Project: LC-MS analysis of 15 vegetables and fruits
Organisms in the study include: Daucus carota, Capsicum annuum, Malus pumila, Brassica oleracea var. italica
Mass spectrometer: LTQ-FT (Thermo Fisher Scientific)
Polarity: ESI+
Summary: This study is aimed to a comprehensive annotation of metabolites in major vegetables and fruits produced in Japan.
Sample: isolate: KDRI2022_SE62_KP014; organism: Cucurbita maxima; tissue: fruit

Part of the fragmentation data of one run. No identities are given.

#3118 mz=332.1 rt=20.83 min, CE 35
mass <- c(152.0, 170.0, 314.1)
int <- c(7, 8, 100)

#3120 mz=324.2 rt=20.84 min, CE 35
mass <- c(268.1)
int <- c(100)

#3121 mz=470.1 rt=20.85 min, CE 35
mass <- c(226.0, 237.9, 256.0, 274.0, 386.1, 416.1, 434.2, 452.1)
int <- c(5, 12, 8, 68, 13, 6, 12, 100)

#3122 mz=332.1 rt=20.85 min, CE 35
mass <- c(153.0, 171.0, 315.1)
int <- c(5, 4, 100)

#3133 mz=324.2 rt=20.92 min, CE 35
mass <- c(212.1, 268.1)
int <- c(4, 100)

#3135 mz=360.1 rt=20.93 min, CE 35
mass <- c(144.9, 179.8, 198.0, 212.9, 264.2, 276.9, 288.9, 296.2, 307.0, 314.0, 324.7, 342.2, 343.0)
int <- c(9, 5, 8, 14, 12, 5, 28, 6, 13, 6, 100, 19, 79)

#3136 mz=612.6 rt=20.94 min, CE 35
mass <- c(322.1, 354.9, 356.9, 420.0, 421.0, 437.0, 466.2, 484.4, 516.9, 535.9, 568.5, 578.8, 593.6, 595.6)
int <- c(19, 100, 52, 37, 27, 11, 41, 11, 15, 10, 15, 14, 9, 17)

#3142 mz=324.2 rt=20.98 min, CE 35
mass <- c(268.1)
int <- c(100)

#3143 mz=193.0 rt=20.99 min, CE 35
mass <- c(146.8, 174.9)
int <- c(12, 100)

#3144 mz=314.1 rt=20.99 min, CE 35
mass <- c(278.9, 296.1)
int <- c(100, 8)

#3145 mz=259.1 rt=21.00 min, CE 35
mass <- c(171.0, 173.0, 199.1, 215.0, 217.0, 241.1)
int <- c(5, 56, 9, 7, 100, 46)

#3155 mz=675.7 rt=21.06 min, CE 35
mass <- c(402.8, 469.9, 483.1, 513.7, 586.7, 613.4, 618.4, 655.1, 657.1)
int <- c(60, 86, 100, 74, 29, 52, 63, 45, 90)

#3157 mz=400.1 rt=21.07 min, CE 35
mass <- c(135.9, 268.1, 382.2)
int <- c(100, 72, 5)

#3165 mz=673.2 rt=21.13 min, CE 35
mass <- c(319.2, 409.1, 492.9, 497.0, 505.0, 541.6, 570.9, 629.3, 635.3)
int <- c(51, 40, 100, 23, 48, 21, 23, 75, 48)

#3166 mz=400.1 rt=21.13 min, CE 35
mass <- c(135.9, 238.1, 268.0)
int <- c(100, 5, 78)

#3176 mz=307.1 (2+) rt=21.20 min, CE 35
mass <- c(130.0, 242.7, 269.5, 270.2, 275.5, 276.1, 289.2, 298.6, 355.1, 356.1, 381.1, 409.1, 484.1, 485.2, 538.1)
int <- c(93, 34, 36, 5, 46, 6, 6, 95, 100, 9, 4, 12, 68, 7, 12)

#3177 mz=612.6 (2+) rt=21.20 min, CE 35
mass <- c(355.1, 484.1, 538.2, 595.1)
int <- c(80, 100, 4, 22)

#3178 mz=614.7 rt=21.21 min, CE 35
mass <- c(355.2, 356.1, 357.1, 423.0, 484.0, 485.2, 486.2, 596.2)
int <- c(25, 56, 32, 12, 25, 100, 33, 28)

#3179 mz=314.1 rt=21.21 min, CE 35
mass <- c(278.9, 296.0)
int <- c(100, 8)

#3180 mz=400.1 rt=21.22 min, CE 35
mass <- c(135.9, 268.0, 382.3)
int <- c(100, 54, 5)

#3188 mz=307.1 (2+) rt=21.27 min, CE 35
mass <- c(129.9, 242.6, 269.5, 270.2, 275.6, 298.6, 355.1, 356.1, 381.0, 409.2, 484.1, 485.0, 538.1)
int <- c(92, 35, 33, 4, 50, 100, 97, 8, 6, 13, 65, 7, 16)

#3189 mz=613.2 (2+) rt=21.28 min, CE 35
mass <- c(355.1, 409.2, 466.1, 484.2, 595.2)
int <- c(72, 4, 5, 100, 20)

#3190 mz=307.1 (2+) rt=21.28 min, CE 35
mass <- c(129.9, 130.9, 162.0, 179.0, 242.7, 269.6, 275.6, 276.6, 298.6, 355.1, 356.1, 357.2, 381.0, 409.1, 484.1, 485.2, 538.1)
int <- c(93, 5, 7, 16, 33, 31, 41, 4, 78, 100, 13, 4, 4, 9, 60, 11, 10)

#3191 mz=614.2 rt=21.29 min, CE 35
mass <- c(355.1, 356.1, 410.3, 467.2, 484.1, 485.2, 539.2, 596.2)
int <- c(47, 49, 5, 6, 30, 100, 6, 24)

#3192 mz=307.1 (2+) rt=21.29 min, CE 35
mass <- c(129.9, 130.9, 161.9, 178.9, 233.0, 243.1, 270.0, 270.7, 276.1, 290.1, 299.2, 355.1, 356.1, 357.1, 410.2, 411.2, 484.1, 485.1, 486.0, 539.2, 540.2)
int <- c(78, 22, 26, 100, 17, 35, 27, 9, 56, 9, 96, 41, 41, 31, 5, 5, 12, 40, 26, 12, 8)

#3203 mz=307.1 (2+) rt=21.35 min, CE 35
mass <- c(129.9, 242.6, 269.6, 275.5, 298.5, 299.2, 355.1, 356.1, 381.1, 409.2, 484.1, 485.2, 538.1)
int <- c(88, 31, 37, 46, 83, 9, 100, 9, 8, 12, 67, 6, 14)

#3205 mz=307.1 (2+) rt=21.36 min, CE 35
mass <- c(129.9, 130.9, 179.0, 242.6, 243.6, 269.6, 270.3, 275.6, 298.7, 355.0, 356.0, 357.1, 381.1, 409.2, 484.1, 485.1, 538.2, 539.3)
int <- c(97, 6, 9, 39, 4, 29, 8, 52, 94, 100, 10, 5, 8, 9, 63, 10, 11, 4)

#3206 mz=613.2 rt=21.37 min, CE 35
mass <- c(355.1, 356.1, 467.1, 484.1, 485.1, 596.1)
int <- c(49, 61, 4, 33, 100, 26)

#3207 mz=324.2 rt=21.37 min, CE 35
mass <- c(268.1)
int <- c(100)

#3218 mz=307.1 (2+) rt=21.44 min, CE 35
mass <- c(130.0, 130.9, 179.0, 242.7, 269.6, 275.6, 298.6, 299.7, 355.0, 356.2, 357.1, 381.0, 409.1, 484.1, 485.1, 486.0, 538.2)
int <- c(100, 4, 7, 30, 36, 44, 85, 7, 93, 12, 4, 6, 11, 58, 8, 4, 10)

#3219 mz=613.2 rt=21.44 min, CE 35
mass <- c(355.1, 356.1, 410.1, 467.2, 484.1, 485.1, 596.1)
int <- c(44, 51, 4, 5, 26, 100, 27)

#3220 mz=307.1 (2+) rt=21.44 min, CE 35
mass <- c(129.9, 130.9, 162.0, 179.0, 233.0, 242.9, 243.6, 270.2, 276.2, 290.0, 299.2, 355.1, 356.1, 357.1, 410.2, 411.2, 484.1, 485.1, 486.1, 539.1, 540.1)
int <- c(85, 21, 10, 36, 6, 19, 9, 36, 52, 5, 100, 37, 40, 28, 5, 6, 13, 37, 23, 9, 6)

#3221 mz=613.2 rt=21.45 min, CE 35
mass <- c(355.1, 356.0, 357.1, 468.1, 484.1, 485.3, 486.1, 597.2)
int <- c(14, 13, 69, 6, 7, 14, 100, 29)

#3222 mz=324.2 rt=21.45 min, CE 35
mass <- c(268.1)
int <- c(100)

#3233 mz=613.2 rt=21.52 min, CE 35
mass <- c(355.1, 356.0, 357.1, 468.1, 484.1, 485.2, 486.1, 597.1)
int <- c(10, 10, 62, 6, 6, 10, 100, 21)

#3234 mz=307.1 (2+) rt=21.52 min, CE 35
mass <- c(129.9, 130.9, 162.0, 179.0, 233.1, 242.9, 243.6, 270.0, 270.6, 276.2, 290.2, 299.2, 355.1, 356.1, 357.1, 409.2, 410.0, 411.1, 484.1, 485.2, 486.1, 538.1, 539.2, 540.2)
int <- c(90, 17, 11, 39, 7, 25, 11, 29, 16, 56, 5, 100, 46, 48, 33, 5, 7, 6, 12, 43, 25, 4, 11, 6)

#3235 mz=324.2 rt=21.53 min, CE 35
mass <- c(268.1)
int <- c(100)

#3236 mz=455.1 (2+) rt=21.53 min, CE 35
mass <- c(129.8, 279.0, 303.3, 307.1, 320.9, 348.9, 351.1, 381.3, 391.1, 393.0, 409.1, 419.1, 437.1, 483.9)
int <- c(5, 6, 7, 35, 4, 24, 6, 5, 9, 12, 14, 28, 100, 5)

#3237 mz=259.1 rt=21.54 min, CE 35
mass <- c(171.0, 173.0, 199.0, 213.0, 215.1, 217.0, 241.1)
int <- c(6, 50, 7, 5, 8, 100, 45)

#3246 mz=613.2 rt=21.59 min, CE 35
mass <- c(355.1, 356.1, 357.0, 468.0, 484.1, 486.0, 597.2)
int <- c(13, 12, 54, 8, 5, 100, 19)

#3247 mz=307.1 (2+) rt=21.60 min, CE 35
mass <- c(129.9, 130.9, 162.0, 179.0, 233.1, 243.2, 270.2, 276.2, 299.2, 355.1, 356.0, 357.2, 410.1, 484.0, 485.2, 486.0, 539.1, 540.3)
int <- c(80, 14, 10, 35, 6, 31, 36, 52, 100, 37, 41, 28, 9, 11, 37, 21, 10, 6)

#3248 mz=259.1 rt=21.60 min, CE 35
mass <- c(173.0, 199.0, 215.0, 217.0, 241.1)
int <- c(50, 7, 7, 100, 43)

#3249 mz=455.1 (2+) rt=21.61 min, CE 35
mass <- c(307.0, 321.0, 349.0, 351.0, 392.9, 419.1, 437.1, 722.5)
int <- c(20, 6, 15, 5, 7, 18, 100, 6)

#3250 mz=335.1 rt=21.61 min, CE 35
mass <- c(139.2, 174.0, 195.2, 213.8, 232.9, 237.1, 239.1, 247.2, 251.2, 256.1, 269.4, 270.3, 271.1, 275.2, 288.3, 289.2, 293.0, 303.2, 304.1, 306.4, 307.4, 308.2, 316.2, 317.0, 321.0, 326.0, 326.7, 328.3)
int <- c(20, 10, 8, 10, 12, 14, 13, 21, 14, 15, 11, 16, 14, 13, 82, 41, 19, 43, 11, 21, 11, 18, 9, 100, 16, 47, 34, 11)

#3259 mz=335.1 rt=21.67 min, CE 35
mass <- c(116.9, 130.0, 173.1, 194.0, 195.0, 200.8, 229.8, 231.1, 245.0, 257.2, 266.1, 270.5, 273.2, 274.8, 279.1, 288.4, 289.2, 293.5, 297.0, 297.6, 299.4, 303.1, 303.9, 315.5, 316.3, 317.2, 318.0, 326.3)
int <- c(11, 19, 9, 25, 59, 12, 18, 19, 14, 9, 17, 17, 9, 12, 12, 28, 30, 23, 24, 18, 13, 75, 12, 10, 17, 100, 9, 79)

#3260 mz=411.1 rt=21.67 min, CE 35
mass <- c(134.9, 173.0, 177.0, 181.2, 182.7, 199.0, 203.1, 231.1, 233.0, 253.3, 262.8, 274.6, 282.0, 291.0, 313.2, 318.1, 319.1, 320.9, 323.3, 329.0, 333.2, 337.9, 352.4, 365.1, 367.3, 370.4, 374.8, 393.3)
int <- c(9, 29, 9, 16, 27, 26, 25, 100, 98, 41, 34, 9, 11, 18, 19, 11, 14, 8, 36, 11, 8, 16, 13, 75, 8, 9, 16, 74)

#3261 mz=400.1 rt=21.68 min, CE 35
mass <- c(135.9, 268.1)
int <- c(100, 61)

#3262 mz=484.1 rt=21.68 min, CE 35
mass <- c(355.1, 409.1)
int <- c(100, 5)

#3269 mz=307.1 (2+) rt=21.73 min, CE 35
mass <- c(129.9, 242.6, 269.6, 270.2, 275.6, 298.5, 299.2, 355.1, 356.1, 381.0, 409.1, 484.1, 485.3, 538.1)
int <- c(88, 35, 37, 4, 44, 81, 9, 100, 6, 7, 12, 61, 6, 13)

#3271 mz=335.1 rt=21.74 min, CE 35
mass <- c(122.8, 131.2, 173.1, 185.1, 195.1, 196.0, 205.3, 227.2, 230.7, 237.2, 251.2, 257.3, 269.2, 271.2, 275.2, 284.0, 288.0, 289.1, 291.1, 297.8, 299.2, 303.1, 306.1, 307.5, 312.7, 317.1, 326.2, 335.0)
int <- c(12, 9, 14, 12, 57, 10, 16, 13, 26, 19, 20, 20, 10, 54, 30, 15, 17, 33, 14, 11, 46, 63, 41, 33, 13, 100, 29, 24)

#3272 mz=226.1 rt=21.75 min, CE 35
mass <- c(162.9, 208.7)
int <- c(11, 100)
